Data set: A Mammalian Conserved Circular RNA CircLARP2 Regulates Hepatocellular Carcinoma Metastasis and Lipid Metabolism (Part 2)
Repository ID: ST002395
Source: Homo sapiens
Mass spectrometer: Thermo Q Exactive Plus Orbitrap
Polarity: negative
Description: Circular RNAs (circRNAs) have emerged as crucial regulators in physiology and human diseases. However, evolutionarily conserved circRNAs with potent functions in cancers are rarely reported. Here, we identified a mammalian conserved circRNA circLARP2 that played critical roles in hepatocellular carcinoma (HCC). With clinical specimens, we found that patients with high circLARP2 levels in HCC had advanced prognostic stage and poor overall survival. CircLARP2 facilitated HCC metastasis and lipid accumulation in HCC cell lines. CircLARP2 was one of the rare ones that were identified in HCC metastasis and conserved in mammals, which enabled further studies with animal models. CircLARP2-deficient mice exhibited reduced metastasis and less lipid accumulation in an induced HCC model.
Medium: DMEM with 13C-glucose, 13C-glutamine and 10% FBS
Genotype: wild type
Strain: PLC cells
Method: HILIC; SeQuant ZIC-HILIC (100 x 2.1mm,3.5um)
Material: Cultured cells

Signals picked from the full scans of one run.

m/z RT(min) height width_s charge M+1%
565.354 6.37 5.1e5 3 - -
501.380 6.37 4.9e5 3 - -
560.337 6.37 4.8e5 3 - -
564.350 6.37 4.5e5 2 - -
538.268 6.37 3.9e5 3 - -
583.244 6.37 3.3e5 3 1 43
559.334 6.37 3.3e5 2 - -
621.302 6.37 3.2e5 4 1 36
533.211 6.37 2.9e5 2 - -
556.323 6.37 2.7e5 2 1 58
687.282 6.37 2.6e5 3 1 42
631.335 6.37 2.3e5 3 - -
820.247 6.37 2.2e5 4 1 34
595.285 6.37 2.0e5 2 - -
961.626 6.37 2.0e5 2 - -
628.324 6.37 1.9e5 3 - -
458.177 6.37 1.8e5 2 - -
627.321 6.37 1.8e5 2 - -
702.230 6.37 1.8e5 3 - -
629.328 6.37 1.7e5 3 - -
585.251 6.37 1.7e5 3 1 59
592.274 6.37 1.7e5 2 - -
684.272 6.37 7.5e5 3 1 31
562.344 6.37 6.0e5 3 - -
553.314 6.37 5.6e5 3 1 54
619.294 6.37 5.1e5 3 1 42
563.347 6.37 5.1e5 3 - -
561.340 6.37 4.7e5 3 - -
558.330 6.37 4.5e5 3 - -
752.259 6.37 4.4e5 4 - -
283.264 6.37 3.5e5 2 - -
634.243 6.37 3.1e5 3 1 39
567.360 6.37 2.4e5 3 - -
606.256 6.37 1.8e5 3 - -
594.281 6.37 1.7e5 2 - -
630.331 6.37 2.0e5 3 - -
632.338 6.37 1.7e5 3 - -
566.357 6.38 1.8e5 3 - -
279.233 6.39 3.4e5 2 1 18
396.160 6.39 1.8e5 2 - -
367.158 6.39 3.0e5 2 - -
267.233 6.39 1.9e5 2 - -
405.173 6.41 2.6e5 4 - -
355.264 6.41 5.1e5 2 1 24
299.259 6.41 4.2e5 3 - -
357.271 6.41 3.5e5 2 - -
313.306 6.41 3.3e5 2 - -
373.236 6.41 2.3e5 2 - -
315.312 6.41 2.2e5 2 - -
301.266 6.41 2.2e5 2 - -
242.176 6.41 2.2e5 3 - -
441.223 6.41 1.7e5 2 - -
309.293 6.42 1.9e5 2 1 27
506.325 6.42 9.3e5 3 1 31
311.299 6.42 3.4e5 2 1 29
511.342 6.44 5.8e5 3 1 36
509.335 6.44 4.6e5 3 1 45
508.331 6.44 4.4e5 3 - -
198.864 6.44 1.9e5 30 - -
574.315 6.44 1.8e5 2 1 28
282.883 6.45 1.8e5 16 - -
158.978 6.46 1.7e5 2 - -
384.862 6.46 1.7e5 17 - -
389.256 6.47 3.6e5 11 - -
136.894 6.47 2.6e5 17 - -
600.315 6.48 5.5e5 23 - -
407.187 6.48 4.5e5 16 - -
456.240 6.48 2.7e5 8 - -
274.885 6.48 2.7e5 17 - -
296.890 6.48 1.6e5 15 - -
370.296 6.49 2.5e5 2 1 36
340.203 6.50 6.6e5 19 1 16
885.550 6.50 6.4e5 87 - -
597.305 6.50 3.0e5 13 - -
327.281 6.50 2.0e5 3 - -
602.321 6.50 1.9e5 14 - -
736.829 6.50 2.3e5 14 - -
453.926 6.51 2.4e5 15 1 46
318.875 6.51 2.7e5 17 - -
220.846 6.51 1.7e5 16 - -
485.348 6.52 1.7e5 4 - -
312.909 6.52 9.9e5 17 1 25
724.873 6.52 4.8e5 14 - -
308.916 6.52 3.7e5 17 - -
362.938 6.52 3.7e5 17 - -
342.872 6.52 3.5e5 17 1 18
466.873 6.52 3.2e5 16 - -
462.878 6.52 3.1e5 17 - -
498.913 6.52 2.6e5 16 - -
414.850 6.52 2.6e5 17 - -
294.950 6.52 2.3e5 17 - -
598.853 6.52 1.8e5 16 - -
285.877 6.53 3.5e5 17 - -
129.976 6.53 3.4e5 17 - -
333.938 6.53 2.0e5 15 - -
602.849 6.53 1.9e5 15 - -
188.903 6.54 4.0e5 17 - -
170.944 6.54 2.7e5 17 - -
674.843 6.54 2.6e5 15 - -
478.847 6.54 1.8e5 15 - -
